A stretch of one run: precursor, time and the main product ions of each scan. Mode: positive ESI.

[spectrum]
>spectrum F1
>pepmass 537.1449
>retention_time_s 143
Mass & Rel. Int. (%) \\
187.009 & 7.2 \\
205.018 & 56.5 \\
215.061 & 7.1 \\
223.030 & 100.0 \\
241.038 & 90.5 \\
259.049 & 13.6 \\
371.081 & 68.8 \\
372.091 & 7.4 \\
389.090 & 59.2 \\
390.091 & 18.9 \\

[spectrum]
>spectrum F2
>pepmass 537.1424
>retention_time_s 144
Mass & Rel. Int. (%) \\
159.016 & 7.5 \\
187.008 & 17.8 \\
223.029 & 84.4 \\
241.038 & 90.7 \\
242.040 & 8.6 \\
259.045 & 11.7 \\
371.080 & 37.3 \\
372.088 & 12.9 \\
389.092 & 100.0 \\
390.094 & 17.8 \\

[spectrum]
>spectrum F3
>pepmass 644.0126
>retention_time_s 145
Mass & Rel. Int. (%) \\
227.087 & 4.1 \\
280.846 & 4.0 \\
421.107 & 4.5 \\
545.519 & 4.0 \\
586.060 & 4.5 \\
602.030 & 4.8 \\
603.058 & 4.8 \\
641.003 & 9.9 \\
641.507 & 13.1 \\
644.009 & 100.0 \\

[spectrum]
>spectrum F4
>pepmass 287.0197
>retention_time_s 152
Mass & Rel. Int. (%) \\
92.054 & 21.9 \\
108.050 & 21.2 \\
156.015 & 100.0 \\
157.014 & 14.9 \\
169.088 & 7.8 \\
231.141 & 10.7 \\
249.145 & 10.6 \\
267.160 & 20.0 \\
285.022 & 17.7 \\
287.018 & 26.5 \\

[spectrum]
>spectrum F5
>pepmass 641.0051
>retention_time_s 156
Mass & Rel. Int. (%) \\
195.104 & 76.8 \\
309.065 & 95.4 \\
430.905 & 93.0 \\
441.088 & 74.4 \\
450.452 & 74.4 \\
541.987 & 76.8 \\
557.616 & 83.7 \\
588.907 & 74.4 \\
603.576 & 86.0 \\
605.999 & 100.0 \\

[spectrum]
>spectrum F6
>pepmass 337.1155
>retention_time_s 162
Mass & Rel. Int. (%) \\
128.074 & 53.4 \\
207.099 & 100.0 \\
245.034 & 47.9 \\
289.130 & 41.1 \\
295.038 & 39.7 \\
299.149 & 39.7 \\
317.112 & 46.6 \\
318.199 & 53.4 \\
327.847 & 45.2 \\
335.178 & 52.0 \\

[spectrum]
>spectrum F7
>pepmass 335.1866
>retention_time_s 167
Mass & Rel. Int. (%) \\
168.073 & 63.8 \\
189.108 & 68.1 \\
200.959 & 55.3 \\
215.024 & 78.7 \\
287.186 & 61.7 \\
294.130 & 65.9 \\
296.107 & 68.1 \\
310.000 & 89.3 \\
312.131 & 63.8 \\
313.940 & 100.0 \\

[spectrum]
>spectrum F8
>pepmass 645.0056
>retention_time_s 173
Mass & Rel. Int. (%) \\
301.041 & 76.7 \\
381.173 & 39.7 \\
423.241 & 41.1 \\
491.499 & 48.0 \\
514.431 & 48.0 \\
520.945 & 42.5 \\
551.857 & 42.5 \\
578.976 & 69.8 \\
642.616 & 39.7 \\
645.011 & 100.0 \\

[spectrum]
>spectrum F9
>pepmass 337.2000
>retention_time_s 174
Mass & Rel. Int. (%) \\
89.066 & 43.5 \\
124.078 & 47.8 \\
158.019 & 53.6 \\
164.079 & 43.5 \\
182.085 & 100.0 \\
231.129 & 52.2 \\
266.104 & 49.2 \\
313.197 & 55.1 \\
331.218 & 73.9 \\
335.211 & 52.2 \\

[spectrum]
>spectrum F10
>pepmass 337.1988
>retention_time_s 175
Mass & Rel. Int. (%) \\
136.079 & 90.9 \\
153.117 & 56.3 \\
169.139 & 63.6 \\
207.020 & 54.5 \\
211.922 & 45.4 \\
235.155 & 58.2 \\
295.061 & 52.7 \\
303.070 & 50.9 \\
319.032 & 49.1 \\
331.206 & 100.0 \\

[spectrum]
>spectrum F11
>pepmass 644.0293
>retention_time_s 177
Mass & Rel. Int. (%) \\
201.135 & 88.3 \\
350.952 & 61.7 \\
412.049 & 53.3 \\
460.940 & 50.0 \\
544.462 & 55.0 \\
549.164 & 48.3 \\
567.068 & 55.0 \\
588.240 & 100.0 \\
615.084 & 58.4 \\
641.012 & 61.7 \\

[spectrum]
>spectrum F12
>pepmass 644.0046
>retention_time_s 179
Mass & Rel. Int. (%) \\
469.176 & 9.5 \\
481.860 & 10.4 \\
504.721 & 9.0 \\
506.576 & 9.0 \\
514.028 & 9.2 \\
519.066 & 13.6 \\
537.340 & 9.2 \\
622.033 & 11.6 \\
640.999 & 9.5 \\
644.010 & 100.0 \\

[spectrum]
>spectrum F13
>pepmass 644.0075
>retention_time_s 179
Mass & Rel. Int. (%) \\
134.988 & 7.8 \\
215.138 & 8.6 \\
282.057 & 9.3 \\
370.269 & 10.4 \\
490.505 & 7.3 \\
497.252 & 8.6 \\
524.705 & 8.8 \\
546.231 & 9.1 \\
551.084 & 14.2 \\
644.013 & 100.0 \\

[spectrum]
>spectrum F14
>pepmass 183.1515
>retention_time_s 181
Mass & Rel. Int. (%) \\
97.974 & 8.9 \\
113.969 & 13.3 \\
125.059 & 8.7 \\
131.981 & 8.5 \\
136.078 & 5.2 \\
141.962 & 6.9 \\
149.996 & 7.9 \\
156.142 & 100.0 \\
159.867 & 6.5 \\
183.152 & 46.6 \\

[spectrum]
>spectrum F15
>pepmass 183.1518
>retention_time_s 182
Mass & Rel. Int. (%) \\
113.968 & 29.7 \\
131.973 & 8.9 \\
134.990 & 8.3 \\
138.973 & 10.4 \\
156.140 & 100.0 \\
157.146 & 13.8 \\
159.970 & 38.5 \\
171.063 & 8.6 \\
179.001 & 8.0 \\
183.150 & 95.1 \\

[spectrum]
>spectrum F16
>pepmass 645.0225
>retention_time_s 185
Mass & Rel. Int. (%) \\
246.969 & 65.1 \\
319.095 & 47.6 \\
393.672 & 47.6 \\
426.166 & 50.8 \\
475.539 & 54.0 \\
485.059 & 50.8 \\
551.004 & 47.6 \\
632.766 & 60.3 \\
643.184 & 55.6 \\
645.025 & 100.0 \\

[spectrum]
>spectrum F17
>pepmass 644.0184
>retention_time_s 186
Mass & Rel. Int. (%) \\
171.991 & 63.1 \\
226.122 & 100.0 \\
323.165 & 63.1 \\
370.983 & 84.8 \\
385.202 & 73.9 \\
395.164 & 65.2 \\
396.971 & 73.9 \\
410.069 & 63.1 \\
557.139 & 65.2 \\
605.953 & 73.9 \\

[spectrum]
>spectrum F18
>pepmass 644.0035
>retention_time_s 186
Mass & Rel. Int. (%) \\
118.993 & 5.3 \\
246.949 & 5.3 \\
255.104 & 5.8 \\
339.043 & 5.4 \\
372.205 & 6.6 \\
582.010 & 7.1 \\
598.790 & 5.4 \\
602.007 & 6.4 \\
640.992 & 10.7 \\
644.009 & 100.0 \\

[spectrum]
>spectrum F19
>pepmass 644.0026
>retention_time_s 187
Mass & Rel. Int. (%) \\
206.958 & 7.9 \\
231.171 & 7.9 \\
259.068 & 11.0 \\
311.082 & 10.2 \\
412.228 & 9.9 \\
518.801 & 9.2 \\
533.558 & 7.7 \\
576.580 & 12.0 \\
640.999 & 23.7 \\
644.011 & 100.0 \\

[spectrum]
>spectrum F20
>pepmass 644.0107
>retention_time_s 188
Mass & Rel. Int. (%) \\
136.086 & 7.3 \\
431.983 & 7.1 \\
505.756 & 7.1 \\
513.671 & 9.1 \\
532.903 & 7.9 \\
594.799 & 7.1 \\
602.011 & 8.3 \\
603.028 & 8.1 \\
641.009 & 14.0 \\
644.010 & 100.0 \\

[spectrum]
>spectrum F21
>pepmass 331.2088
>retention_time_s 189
Mass & Rel. Int. (%) \\
86.101 & 9.1 \\
149.065 & 19.1 \\
186.063 & 10.0 \\
225.053 & 8.4 \\
233.922 & 11.0 \\
249.718 & 8.4 \\
259.032 & 8.4 \\
308.122 & 14.2 \\
329.192 & 20.4 \\
331.213 & 100.0 \\

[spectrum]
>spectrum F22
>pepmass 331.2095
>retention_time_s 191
Mass & Rel. Int. (%) \\
84.087 & 13.2 \\
120.092 & 8.4 \\
132.105 & 9.0 \\
140.076 & 11.8 \\
149.060 & 10.4 \\
256.095 & 11.8 \\
269.137 & 11.2 \\
299.076 & 9.0 \\
329.196 & 19.9 \\
331.210 & 100.0 \\

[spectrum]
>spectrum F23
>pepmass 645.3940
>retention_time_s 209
Mass & Rel. Int. (%) \\
145.052 & 46.4 \\
279.041 & 36.4 \\
418.803 & 36.4 \\
423.083 & 40.0 \\
427.294 & 40.9 \\
497.087 & 46.4 \\
514.105 & 41.8 \\
514.297 & 50.0 \\
630.399 & 37.3 \\
645.393 & 100.0 \\

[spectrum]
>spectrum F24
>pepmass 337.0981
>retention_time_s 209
Mass & Rel. Int. (%) \\
179.018 & 65.8 \\
197.118 & 100.0 \\
207.909 & 92.1 \\
215.892 & 89.4 \\
269.924 & 68.4 \\
275.160 & 71.0 \\
285.995 & 81.6 \\
292.071 & 71.0 \\
331.205 & 92.1 \\
333.225 & 73.7 \\

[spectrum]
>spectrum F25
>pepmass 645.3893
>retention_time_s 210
Mass & Rel. Int. (%) \\
86.106 & 77.3 \\
169.133 & 100.0 \\
244.274 & 81.8 \\
266.182 & 84.1 \\
285.128 & 90.9 \\
286.116 & 100.0 \\
332.154 & 77.3 \\
532.920 & 86.4 \\
622.023 & 97.8 \\
642.794 & 84.1 \\

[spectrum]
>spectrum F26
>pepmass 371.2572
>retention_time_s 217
Mass & Rel. Int. (%) \\
197.134 & 41.8 \\
298.172 & 36.6 \\
313.942 & 35.8 \\
339.012 & 46.3 \\
352.156 & 42.5 \\
353.246 & 76.1 \\
354.256 & 52.2 \\
360.008 & 100.0 \\
361.228 & 32.1 \\
371.253 & 64.2 \\

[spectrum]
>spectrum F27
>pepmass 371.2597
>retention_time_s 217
Mass & Rel. Int. (%) \\
157.000 & 53.7 \\
338.019 & 64.2 \\
338.695 & 45.3 \\
339.001 & 45.3 \\
348.010 & 58.9 \\
348.998 & 64.2 \\
350.996 & 50.5 \\
353.245 & 100.0 \\
360.011 & 81.1 \\
371.264 & 79.0 \\

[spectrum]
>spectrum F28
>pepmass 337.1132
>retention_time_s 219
Mass & Rel. Int. (%) \\
178.935 & 42.6 \\
198.052 & 41.0 \\
223.100 & 52.5 \\
239.953 & 41.0 \\
266.079 & 60.7 \\
298.036 & 49.2 \\
324.142 & 75.4 \\
324.957 & 47.6 \\
325.094 & 63.9 \\
331.214 & 100.0 \\

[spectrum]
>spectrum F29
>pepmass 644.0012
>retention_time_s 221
Mass & Rel. Int. (%) \\
251.928 & 8.0 \\
373.164 & 10.6 \\
388.901 & 8.7 \\
456.006 & 8.2 \\
502.823 & 8.0 \\
550.144 & 7.0 \\
602.024 & 12.6 \\
604.533 & 8.0 \\
609.453 & 8.7 \\
644.007 & 100.0 \\

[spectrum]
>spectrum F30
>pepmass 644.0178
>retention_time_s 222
Mass & Rel. Int. (%) \\
282.994 & 8.6 \\
359.376 & 6.5 \\
427.075 & 6.5 \\
499.034 & 9.3 \\
531.287 & 7.6 \\
558.273 & 8.0 \\
602.033 & 7.3 \\
623.033 & 10.4 \\
641.005 & 6.7 \\
644.014 & 100.0 \\

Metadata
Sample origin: Homo sapiens
Mass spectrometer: impact
Sample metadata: material: feces; method: C18 reverse phase, ESI positive, Maxis Impact HD; extract: ethanol-water (9:1); clinical group: healthy; time: day 24
Data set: Malawi Legume Study
